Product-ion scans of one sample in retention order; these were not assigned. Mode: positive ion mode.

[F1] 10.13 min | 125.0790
very strong [over 50%]: 115.964, 83.058, 116.972, 84.056
strong [15 to 50%]: 78.033, 103.948

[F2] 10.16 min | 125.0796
very strong [over 50%]: 125.081
strong [15 to 50%]: 84.957
medium [4 to 15%]: 116.973, 123.042, 102.966, 86.119, 115.965

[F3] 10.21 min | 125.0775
very strong [over 50%]: 125.081
strong [15 to 50%]: 115.970
medium [4 to 15%]: 84.958, 115.942, 116.971, 96.078

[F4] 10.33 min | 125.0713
very strong [over 50%]: 125.073
strong [15 to 50%]: 95.023

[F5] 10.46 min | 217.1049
very strong [over 50%]: 217.104
strong [15 to 50%]: 90.975
medium [4 to 15%]: 122.912, 149.020, 193.125, 184.129, 194.001, 175.956, 192.962, 136.885

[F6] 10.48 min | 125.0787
very strong [over 50%]: 84.958, 83.085, 116.967, 115.966
strong [15 to 50%]: 119.958, 117.958

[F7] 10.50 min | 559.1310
very strong [over 50%]: 559.128
strong [15 to 50%]: 373.100
medium [4 to 15%]: 356.075, 371.103, 225.060, 301.061, 184.079, 223.069, 372.082, 299.105

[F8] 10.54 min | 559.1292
very strong [over 50%]: 559.134
strong [15 to 50%]: 373.099
medium [4 to 15%]: 297.086, 493.284, 372.112, 222.766, 225.062, 230.009, 223.068, 156.074

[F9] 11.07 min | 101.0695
very strong [over 50%]: 101.071
strong [15 to 50%]: 97.988
medium [4 to 15%]: 88.021, 98.006, 82.064, 99.002

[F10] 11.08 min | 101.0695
very strong [over 50%]: 101.069
strong [15 to 50%]: 98.006
medium [4 to 15%]: 94.944, 99.529, 91.506

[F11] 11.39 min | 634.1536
very strong [over 50%]: 634.151
medium [4 to 15%]: 373.096, 223.060, 448.121, 357.064, 358.075, 430.106, 603.904, 227.044, 431.089

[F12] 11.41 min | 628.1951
very strong [over 50%]: 371.103, 355.071, 223.064
strong [15 to 50%]: 225.045, 299.062, 285.011, 297.084, 373.097, 359.031, 372.102

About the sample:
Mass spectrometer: maXis
Sample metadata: method: reverse phase C18, ESI positive, maXis Impact HD; run type: blank
Study: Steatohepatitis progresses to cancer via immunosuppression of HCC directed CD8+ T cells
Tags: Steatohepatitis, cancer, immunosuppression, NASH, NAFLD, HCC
